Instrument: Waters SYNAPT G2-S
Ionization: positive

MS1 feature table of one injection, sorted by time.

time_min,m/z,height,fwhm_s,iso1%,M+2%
23.21,402.009,2.4e2,3,-,-
23.22,397.042,4.4e2,4,-,-
23.22,141.957,2.8e2,3,-,-
23.22,862.120,2.1e2,4,-,-
23.22,445.571,2.9e2,3,-,-
23.22,410.019,2.3e2,3,-,-
23.22,411.521,2.4e2,2,-,-
23.22,455.458,2.2e2,5,-,-
23.22,142.965,2.1e2,2,-,-
23.23,319.951,2.3e2,6,-,-
23.23,438.564,2.6e2,1,-,-
23.24,100.956,2.5e2,2,-,-
23.24,523.247,2.2e2,2,-,-
23.25,412.012,4.5e2,1,-,-
23.25,448.553,3.0e2,3,-,-
23.25,394.001,3.3e2,4,-,-
23.25,139.987,3.3e2,1,-,-
23.26,413.988,3.3e2,6,-,-
23.26,172.977,2.9e2,1,-,-
23.26,430.550,2.7e2,5,-,-
23.26,387.535,2.3e2,5,-,-
23.26,428.967,2.2e2,2,-,-
23.27,411.516,5.1e2,1,-,-
23.27,279.092,3.8e2,1,-,-
23.27,472.023,2.6e2,2,-,-
23.27,460.092,2.2e2,2,-,-
23.28,551.285,3.1e2,6,-,-
23.28,438.566,2.8e2,2,-,-
23.28,423.496,4.4e2,2,42,-
23.28,428.030,2.5e2,2,-,-
23.28,124.086,2.2e2,2,-,-
23.29,293.853,2.4e2,1,-,-
23.29,473.605,2.2e2,1,-,-
23.29,890.138,2.3e2,4,-,-
23.31,171.148,3.1e2,2,-,-
23.31,821.020,2.2e2,1,-,-
23.31,139.986,3.4e2,1,-,-
23.31,455.457,2.9e2,1,35,-
23.32,402.009,2.8e2,2,-,-
23.32,436.474,3.6e2,6,39,-
23.32,125.985,3.5e2,2,-,-
23.32,436.470,3.4e2,2,40,-
23.32,438.564,3.1e2,3,-,-
23.32,413.986,3.0e2,3,-,-
23.33,412.015,3.3e2,1,-,-
23.33,431.559,2.9e2,6,-,-
23.33,428.467,4.8e2,4,-,-
23.33,102.012,2.7e2,1,-,-
23.34,890.148,3.3e2,2,-,-
23.34,523.254,2.8e2,2,-,-
23.34,459.591,3.7e2,2,47,-
23.35,397.043,3.9e2,1,-,-
23.35,226.907,2.2e2,1,-,-
23.35,265.858,2.1e2,2,-,-
23.35,100.956,2.3e2,1,-,-
23.36,437.970,4.9e2,1,-,-
23.36,438.567,3.6e2,2,-,-
23.36,262.855,2.3e2,3,-,-
23.36,436.476,4.1e2,3,45,-
23.36,142.967,2.8e2,2,-,-
23.36,72.937,2.7e2,2,-,-
23.37,410.020,4.1e2,2,-,-
23.37,104.008,3.5e2,5,-,-
23.37,412.011,2.9e2,2,-,-
23.37,195.910,2.4e2,1,-,-
23.37,394.000,3.0e2,1,-,-
23.37,423.501,2.7e2,5,-,-
23.37,410.026,2.4e2,1,-,-
23.38,277.443,2.7e2,2,-,-
23.38,98.961,4.1e2,3,-,-
23.38,455.561,3.3e2,3,-,-
23.38,141.958,3.2e2,4,-,-
23.38,94.966,2.7e2,4,-,-
23.39,448.552,2.7e2,2,-,-
23.39,131.949,2.5e2,2,-,-
23.40,412.016,3.1e2,3,-,-
23.40,387.536,2.2e2,1,-,-
23.40,127.978,2.2e2,4,-,-
23.40,115.959,2.1e2,2,-,-
23.40,459.591,3.2e2,4,-,-
23.41,455.461,3.1e2,3,-,-
23.41,821.017,2.2e2,6,-,-
23.45,413.992,2.3e2,2,-,-
23.45,428.461,2.3e2,2,72,-
23.47,115.957,2.8e2,1,-,-
23.48,172.975,2.8e2,2,-,-
23.49,141.960,2.8e2,1,-,-
23.49,455.559,2.8e2,1,-,-
23.50,445.575,2.3e2,2,-,-
23.52,436.473,2.7e2,1,-,-
23.52,412.014,3.2e2,1,-,-
23.53,94.965,2.4e2,3,-,-
23.53,279.091,4.7e2,2,-,-
23.53,104.008,4.5e2,1,-,-
23.53,172.976,3.6e2,2,-,-
23.54,293.852,3.3e2,2,-,-
23.56,438.474,3.9e2,2,-,-
23.56,410.018,3.0e2,1,-,-
23.56,411.516,3.3e2,1,-,-
23.56,114.970,2.3e2,3,-,-
23.57,396.540,5.1e2,2,25,-
23.57,279.092,3.0e2,2,-,-
23.57,436.472,2.6e2,2,-,-
23.57,394.002,2.4e2,1,-,-
23.58,141.957,2.7e2,10,-,-
23.58,455.460,2.3e2,2,-,-
23.58,127.979,2.1e2,3,-,-
23.58,133.927,2.9e2,1,-,-
23.60,411.516,2.7e2,2,-,-
23.61,126.971,5.0e2,1,-,-
23.62,125.985,3.6e2,4,-,-
23.62,139.986,2.2e2,3,-,-
23.66,171.147,2.7e2,3,-,-
23.68,136.061,3.2e2,6,-,-
23.68,142.965,2.9e2,1,-,-
23.68,438.473,2.1e2,4,-,-
23.68,396.538,4.8e2,6,-,-
23.69,72.937,2.3e2,5,-,-
23.69,131.949,2.3e2,2,-,-
23.69,428.465,2.2e2,6,-,-
23.70,422.994,3.0e2,2,-,-
23.71,172.976,3.0e2,3,-,-
23.72,136.061,2.1e2,1,-,-
23.72,172.974,2.9e2,3,-,-
23.73,319.951,2.1e2,1,-,-
23.73,396.543,4.6e2,1,-,-
23.73,428.464,2.4e2,2,45,-
23.73,402.012,2.3e2,1,-,-
23.74,279.090,3.8e2,2,-,-
23.74,410.021,2.3e2,2,-,-
23.75,141.957,3.7e2,3,-,-
23.75,136.060,2.9e2,1,-,-
23.78,428.467,2.7e2,2,-,-
23.79,437.975,4.6e2,1,42,-
23.79,114.970,2.3e2,3,-,-
23.81,142.965,2.6e2,2,-,-
23.82,396.543,3.5e2,1,-,-
23.83,104.008,3.7e2,1,-,-
23.83,437.972,3.0e2,2,-,-
23.85,396.537,2.3e2,4,-,-
23.85,279.091,4.8e2,6,-,-
23.88,422.996,2.5e2,3,-,-
23.88,141.958,3.9e2,3,-,-
23.88,821.021,2.8e2,1,-,-
23.89,116.975,2.2e2,2,-,-
23.90,131.950,2.5e2,2,-,-
23.90,133.928,2.2e2,2,-,-
23.90,411.518,3.6e2,1,-,-
23.90,102.012,2.7e2,4,-,-
23.91,98.961,3.9e2,1,-,-
23.91,437.973,3.8e2,1,-,-
23.91,428.466,2.6e2,1,-,-
23.92,279.087,2.7e2,1,-,-
23.94,279.091,5.0e2,5,-,-
23.94,126.970,3.9e2,3,-,-
23.94,136.060,3.6e2,1,-,-
23.94,131.930,4.1e2,2,-,-
23.95,125.985,3.6e2,2,-,-
23.95,142.965,2.5e2,1,-,-
23.95,72.936,2.5e2,3,-,-
23.96,131.928,4.8e2,3,-,-
23.96,437.970,2.4e2,1,-,-
23.96,133.926,2.3e2,1,-,-
23.96,136.061,2.4e2,1,-,-
23.97,402.011,2.3e2,2,-,-
23.98,396.540,3.3e2,1,-,-
23.98,115.956,2.6e2,1,-,-
24.00,437.974,3.1e2,2,-,-
24.00,410.026,2.1e2,1,-,-
24.01,141.957,3.8e2,2,-,-
24.04,141.959,3.0e2,2,-,-
24.04,102.012,2.4e2,1,-,-
24.04,437.973,2.3e2,4,-,-
24.05,136.060,2.3e2,1,-,-
24.05,172.975,2.1e2,5,-,-
24.06,98.961,2.2e2,3,-,-
24.09,194.115,2.3e2,3,-,-
24.10,171.147,3.3e2,3,-,-
24.10,396.539,2.8e2,3,-,-
24.10,104.008,3.8e2,3,-,-
24.11,115.957,2.4e2,5,-,-
24.11,437.473,4.4e2,1,-,-
24.12,195.911,2.7e2,1,-,-
24.14,279.091,4.4e2,5,-,-
24.14,172.974,2.1e2,1,-,-
24.15,104.009,2.9e2,1,-,-
24.16,114.971,2.3e2,2,-,-
24.18,133.928,2.9e2,2,-,-
24.19,190.932,2.5e2,2,-,-
24.19,72.937,2.6e2,2,-,-
24.20,102.012,2.5e2,2,-,-
24.20,142.964,2.3e2,1,-,-
24.21,396.538,2.5e2,1,-,-
24.22,115.957,2.2e2,2,-,-
24.23,158.960,3.2e2,5,-,-
24.23,396.538,2.4e2,1,-,-
24.24,117.933,2.6e2,1,-,-
24.27,396.539,2.5e2,2,-,-
24.27,171.147,2.3e2,3,-,-
24.28,102.012,2.3e2,4,-,-
24.31,411.017,4.2e2,3,47,-
24.32,117.934,3.9e2,4,-,-
24.32,130.965,2.9e2,3,-,-
24.33,141.958,3.4e2,5,-,-
24.33,136.061,2.7e2,3,-,-
24.33,214.914,2.3e2,1,-,-
24.33,396.540,2.1e2,1,-,-
24.34,195.910,3.3e2,1,-,-
24.34,158.960,3.9e2,6,-,-
24.35,89.940,2.4e2,1,-,-
24.35,94.965,2.2e2,1,-,-
24.35,104.008,2.3e2,5,-,-
24.36,195.910,3.2e2,3,-,-
24.36,97.968,2.8e2,3,-,-
24.38,136.061,2.2e2,1,-,-
24.38,115.958,2.6e2,2,-,-
24.39,98.960,2.1e2,2,-,-
24.39,437.471,3.9e2,2,-,-
24.40,171.148,2.2e2,2,-,-
24.41,141.957,4.2e2,1,-,-
24.41,158.961,3.0e2,1,-,-
24.41,98.960,2.2e2,1,-,-
24.42,411.020,3.2e2,1,34,-
24.42,117.933,3.1e2,1,-,-
24.42,112.954,2.9e2,1,-,-
24.43,102.012,2.3e2,2,-,-
24.44,411.021,3.1e2,1,-,-
24.46,125.985,2.9e2,3,-,-
24.47,437.470,3.9e2,1,-,-
24.49,115.956,2.6e2,1,-,-
24.49,131.929,4.3e2,5,-,-
24.50,279.090,3.6e2,4,-,-
24.50,131.950,2.1e2,2,-,-
24.54,72.937,2.3e2,4,-,-
24.56,104.007,2.8e2,1,-,-
24.57,437.472,3.5e2,1,-,-
24.59,133.928,2.3e2,2,-,-
24.60,102.012,2.6e2,2,-,-
24.61,411.016,4.3e2,2,-,-
24.65,115.956,2.6e2,1,-,-
24.65,126.970,2.7e2,5,-,-
24.68,279.091,3.8e2,1,-,-
24.68,125.985,2.6e2,1,-,-
24.68,437.472,3.8e2,2,-,-
24.70,411.019,2.1e2,1,-,-
24.71,171.147,2.1e2,3,-,-
24.72,279.091,2.9e2,3,-,-
24.74,411.014,3.4e2,3,-,-
24.75,136.061,2.4e2,3,-,-
24.75,410.021,2.3e2,3,-,-
24.75,126.972,2.8e2,2,-,-
24.76,104.008,3.0e2,4,-,-
24.78,126.970,3.2e2,3,-,-
24.80,102.013,2.3e2,2,-,-
24.82,97.965,2.5e2,1,-,-
24.83,137.986,5.1e2,6,-,-
24.83,437.466,2.3e2,2,-,-
24.83,279.089,3.7e2,1,-,-
24.85,279.091,4.4e2,3,-,-
24.86,411.015,3.8e2,3,-,-
24.86,437.473,3.0e2,1,-,-
24.88,115.957,2.7e2,1,-,-
24.93,171.147,2.2e2,3,-,-
24.97,396.539,2.2e2,3,-,-
24.98,319.952,2.2e2,1,-,-
